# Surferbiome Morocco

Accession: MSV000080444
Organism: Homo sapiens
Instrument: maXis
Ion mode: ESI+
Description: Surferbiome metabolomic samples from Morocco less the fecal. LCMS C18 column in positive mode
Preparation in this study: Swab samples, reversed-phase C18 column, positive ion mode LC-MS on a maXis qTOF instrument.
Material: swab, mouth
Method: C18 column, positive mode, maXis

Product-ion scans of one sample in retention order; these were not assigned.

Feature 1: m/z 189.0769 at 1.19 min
97.0476 (6), 111.0508 (6), 118.0430 (8), 118.0661 (17), 119.0699 (18), 124.1122 (5), 137.0594 (13), 140.0744 (6), 143.0763 (9), 144.0820 (16), 144.1040 (8), 144.1358 (6), 145.0873 (5), 146.0620 (100), 147.0658 (14), 153.0922 (7), 155.0697 (7), 170.0595 (18), 171.0708 (6), 171.1323 (6), 173.0852 (14), 189.0760 (22)

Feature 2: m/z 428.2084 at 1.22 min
114.0936 (100), 115.0985 (14), 149.0617 (11), 150.0689 (8), 165.9378 (7), 174.0546 (7), 183.0987 (7), 188.0697 (7), 199.1130 (7), 205.1057 (14), 211.0968 (8), 213.1234 (7), 219.0594 (8), 270.1508 (7), 278.1020 (9), 292.1106 (10), 300.0495 (8), 300.1559 (11), 315.6661 (8), 317.1264 (10), 345.1390 (8), 412.1079 (10)

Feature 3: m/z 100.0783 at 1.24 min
83.0632 (12), 100.0785 (100)

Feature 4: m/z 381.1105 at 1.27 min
97.0828 (59), 97.1043 (46), 101.0635 (48), 139.1137 (51), 149.0744 (51), 158.0946 (53), 181.0546 (47), 183.0995 (77), 189.0747 (45), 203.1355 (48), 210.0927 (46), 220.9949 (47), 223.0960 (100), 224.1086 (52), 225.1185 (64), 289.0910 (51), 297.1326 (47), 333.1453 (45), 357.2035 (45), 375.1793 (45), 379.1194 (83), 381.1108 (88)

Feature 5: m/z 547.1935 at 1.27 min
132.0868 (8), 143.0757 (12), 188.0718 (23), 205.0992 (15), 207.1098 (8), 230.1629 (7), 233.0817 (12), 233.1521 (11), 237.1115 (8), 311.2034 (8), 331.1975 (8), 337.1054 (100), 337.1519 (8), 338.1106 (14), 359.1975 (7), 375.1331 (8), 387.1631 (9), 389.1422 (7), 391.0332 (9), 396.1440 (8), 415.0504 (8), 545.2739 (8)

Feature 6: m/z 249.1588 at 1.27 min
110.0725 (63), 110.1059 (35), 111.0821 (32), 114.0928 (77), 127.0480 (27), 136.0752 (100), 137.0605 (32), 149.0986 (33), 150.9808 (29), 184.1355 (37), 189.0802 (32), 192.0795 (29), 202.1564 (30), 205.1349 (32), 213.1135 (31), 215.0806 (34), 216.0934 (29), 221.0303 (26), 222.0925 (27), 230.0815 (29), 231.0414 (34), 241.1352 (32)

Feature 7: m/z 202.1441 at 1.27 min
84.0625 (62), 93.0773 (70), 95.0585 (61), 98.0980 (77), 102.0571 (63), 107.0878 (51), 114.0558 (87), 123.0448 (63), 125.0573 (55), 125.1018 (50), 132.1064 (62), 133.1030 (71), 138.0560 (56), 139.1137 (51), 149.0622 (69), 153.0198 (56), 156.1354 (60), 166.1246 (54), 167.1078 (55), 183.0178 (56), 183.1026 (100), 184.1382 (51)

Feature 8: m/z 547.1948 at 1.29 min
96.0592 (9), 177.1389 (10), 184.1302 (11), 188.0739 (17), 205.0978 (41), 206.1327 (9), 227.0583 (8), 229.1517 (15), 231.1722 (17), 233.0813 (24), 233.1583 (12), 248.0491 (9), 285.1000 (8), 304.1950 (9), 327.0865 (8), 331.3387 (9), 337.1041 (100), 338.1125 (19), 343.2100 (10), 355.1591 (10), 365.1405 (13), 376.0424 (9)

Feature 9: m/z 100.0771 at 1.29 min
83.0903 (30), 100.0775 (100)

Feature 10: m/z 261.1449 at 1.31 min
86.0627 (17), 86.1009 (31), 98.9849 (17), 99.0454 (17), 100.0768 (18), 101.0164 (23), 130.0506 (21), 131.9863 (18), 132.1032 (84), 133.1054 (20), 143.1116 (17), 146.1234 (19), 159.0949 (18), 180.1006 (20), 184.1344 (18), 198.1138 (27), 201.0079 (19), 221.0275 (22), 225.1485 (36), 227.0922 (19), 245.0901 (28), 261.1430 (100)

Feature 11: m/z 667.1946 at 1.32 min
102.0592 (10), 105.0346 (10), 138.0585 (12), 149.0648 (12), 171.1115 (11), 219.0608 (10), 227.9549 (11), 238.0033 (10), 265.0451 (11), 291.0379 (13), 313.1529 (11), 323.1869 (11), 338.1068 (12), 353.0811 (100), 353.1280 (17), 354.0810 (23), 366.1631 (11), 452.1036 (11), 507.1196 (11), 509.1135 (10), 551.2319 (10), 552.2217 (11)

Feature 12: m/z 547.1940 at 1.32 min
149.0599 (10), 166.0222 (10), 187.0386 (10), 188.0710 (24), 189.0776 (16), 196.0951 (10), 205.0990 (17), 215.0807 (13), 230.1571 (10), 231.1733 (19), 233.0763 (26), 243.1335 (10), 245.0932 (12), 261.9962 (9), 267.0557 (11), 298.1548 (10), 337.1076 (100), 338.1089 (29), 385.1985 (10), 386.0924 (10), 415.1884 (11), 429.0738 (9)

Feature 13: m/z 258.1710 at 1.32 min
95.0489 (55), 97.1044 (57), 114.0962 (100), 117.0968 (59), 132.1018 (90), 137.0606 (64), 138.0912 (56), 139.0388 (64), 153.0937 (57), 159.1036 (57), 179.0064 (58), 180.0531 (60), 181.1243 (66), 198.1967 (58), 211.1029 (62), 213.0623 (59), 217.0625 (66), 222.1490 (58), 223.0951 (64), 225.1444 (57), 229.0005 (63), 239.1730 (56)

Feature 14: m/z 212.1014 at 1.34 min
84.9598 (6), 91.9105 (5), 101.0516 (6), 105.0367 (36), 106.0405 (7), 125.0574 (5), 135.0804 (6), 136.9885 (5), 140.0510 (5), 149.0041 (6), 149.0628 (100), 150.0664 (19), 167.0689 (7), 167.1306 (7), 167.1499 (6), 168.0776 (5), 175.1472 (6), 177.1152 (6), 193.0838 (6), 193.1252 (5), 205.0896 (7), 207.0528 (5)

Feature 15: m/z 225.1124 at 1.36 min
95.0508 (18), 95.0663 (24), 99.0454 (21), 114.0949 (50), 115.1156 (23), 127.1152 (19), 141.0737 (20), 149.1012 (29), 156.0991 (19), 161.1108 (19), 161.1486 (18), 163.0772 (20), 164.0901 (22), 166.1273 (34), 167.0741 (21), 178.9293 (20), 182.0864 (23), 197.1292 (33), 201.0954 (20), 209.1978 (27), 213.0595 (20), 225.1130 (100)

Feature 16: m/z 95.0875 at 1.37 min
75.4746 (15), 82.5404 (20), 95.0867 (100)

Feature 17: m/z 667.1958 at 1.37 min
176.1061 (12), 181.0521 (12), 186.0791 (14), 211.1401 (14), 222.1076 (14), 229.0999 (14), 249.1650 (12), 275.0639 (12), 289.1826 (13), 312.0494 (12), 316.6628 (13), 327.1226 (12), 353.0814 (100), 353.1175 (21), 355.0731 (31), 360.1101 (16), 389.2039 (12), 415.1318 (12), 507.1018 (13), 539.5385 (12), 620.1736 (13), 651.0828 (12)

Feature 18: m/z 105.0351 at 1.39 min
84.9634 (17), 105.0347 (100)

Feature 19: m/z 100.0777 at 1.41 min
98.9841 (18), 100.0430 (28), 100.0803 (100), 100.1385 (7)

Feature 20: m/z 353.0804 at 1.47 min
76.0594 (32), 93.0690 (39), 114.0962 (42), 114.1387 (54), 120.0840 (34), 144.1413 (100), 149.0624 (47), 150.0883 (38), 155.1299 (41), 162.0937 (37), 183.1057 (35), 187.0722 (62), 195.0648 (74), 195.1137 (32), 196.0979 (36), 201.0671 (43), 223.1018 (52), 239.0440 (39), 239.0870 (36), 284.1108 (35), 334.2253 (37), 353.0810 (58)

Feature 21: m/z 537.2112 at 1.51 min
116.0708 (5), 155.0750 (6), 183.1066 (5), 186.1561 (6), 197.0901 (8), 207.0978 (10), 210.0871 (6), 219.1402 (5), 225.1138 (21), 260.2006 (7), 315.1187 (5), 327.1584 (5), 337.1073 (100), 338.1082 (29), 340.9747 (6), 351.6577 (6), 365.1379 (15), 366.1455 (5), 379.1712 (7), 381.1192 (6), 386.1158 (6), 400.1026 (5)

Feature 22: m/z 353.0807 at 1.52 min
83.0522 (42), 116.0066 (46), 118.0861 (47), 121.0968 (46), 130.0523 (45), 152.0691 (52), 164.0788 (41), 172.0383 (53), 181.0860 (78), 197.1096 (43), 199.0988 (41), 218.1445 (43), 235.0836 (38), 255.1178 (43), 286.1044 (51), 288.1287 (43), 305.1041 (38), 315.0834 (41), 337.2191 (38), 342.1870 (66), 351.0764 (50), 353.0815 (100)

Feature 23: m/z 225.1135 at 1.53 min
91.0568 (22), 95.0876 (18), 107.0899 (17), 110.0997 (17), 114.0923 (18), 134.1003 (24), 135.0411 (18), 136.0779 (27), 151.1103 (17), 161.1056 (30), 177.0543 (16), 178.0853 (31), 183.0313 (19), 191.0671 (18), 197.1272 (34), 207.1069 (18), 207.1728 (17), 208.1324 (19), 209.0856 (20), 209.1258 (16), 209.1862 (23), 225.1111 (100)

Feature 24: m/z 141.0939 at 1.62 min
81.9491 (16), 95.0915 (34), 97.0679 (42), 97.9938 (18), 98.9881 (11), 105.0744 (19), 113.0582 (20), 113.0868 (18), 114.1323 (22), 119.9490 (18), 121.0334 (14), 123.0794 (16), 123.0978 (14), 139.0599 (23), 141.0936 (100)

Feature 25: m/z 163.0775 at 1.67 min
84.0807 (26), 85.0844 (19), 99.0671 (19), 99.0849 (21), 100.0370 (5), 105.0363 (36), 114.0494 (8), 114.0919 (21), 115.0387 (6), 121.9668 (17), 131.0380 (31), 139.1138 (11), 140.0391 (6), 144.1405 (21), 144.9292 (30), 145.0153 (17), 163.0773 (100)

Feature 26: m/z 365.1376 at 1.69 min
133.0687 (12), 149.0613 (10), 163.0771 (11), 173.0880 (9), 176.0558 (9), 178.1330 (9), 179.0409 (9), 181.0600 (24), 194.0516 (9), 209.0798 (12), 216.0876 (9), 217.0734 (10), 223.0950 (13), 253.1688 (10), 257.0772 (10), 277.0916 (9), 279.0905 (9), 311.1439 (9), 319.1932 (10), 348.1252 (10), 363.2513 (9), 365.1380 (100)

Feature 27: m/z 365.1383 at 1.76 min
89.1117 (13), 134.0452 (15), 141.0927 (14), 149.0746 (13), 151.0714 (14), 151.0934 (13), 155.1049 (16), 166.0888 (14), 167.0664 (17), 167.1101 (13), 187.0823 (13), 209.0686 (13), 219.0727 (17), 224.1267 (13), 225.1158 (14), 257.0999 (13), 299.1203 (13), 302.1118 (15), 316.1078 (13), 336.0997 (13), 354.6689 (13), 365.1379 (100)

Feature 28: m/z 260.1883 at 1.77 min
86.0959 (46), 107.0858 (41), 125.0972 (41), 141.0916 (42), 143.1098 (44), 161.0622 (48), 168.1060 (39), 171.1038 (45), 173.8239 (42), 184.1319 (49), 185.0459 (43), 188.0690 (40), 197.0624 (41), 200.1579 (41), 206.1543 (47), 207.1730 (54), 224.1267 (43), 224.1684 (77), 227.1275 (75), 242.1367 (42), 242.1795 (45), 260.1878 (100)

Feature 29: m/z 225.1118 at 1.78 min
105.0367 (27), 105.0693 (21), 113.0202 (13), 130.9790 (13), 135.0851 (17), 135.1151 (13), 141.0549 (12), 147.0814 (13), 151.0372 (13), 151.1300 (13), 161.0997 (17), 162.1545 (13), 170.0497 (13), 184.0548 (15), 189.1296 (14), 198.1129 (17), 204.0519 (16), 205.0782 (13), 207.1429 (15), 215.0808 (19), 216.2661 (13), 225.1138 (100)

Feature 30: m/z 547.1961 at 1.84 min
97.0280 (10), 104.0772 (8), 105.0325 (8), 108.0733 (12), 124.1144 (9), 138.0596 (14), 142.1286 (9), 188.1341 (10), 198.0959 (10), 214.1517 (10), 233.0794 (19), 249.1052 (9), 267.0718 (9), 275.1230 (9), 285.1570 (10), 328.0866 (8), 337.1067 (100), 338.1070 (12), 348.2810 (9), 349.0939 (9), 352.1423 (8), 467.2323 (9)
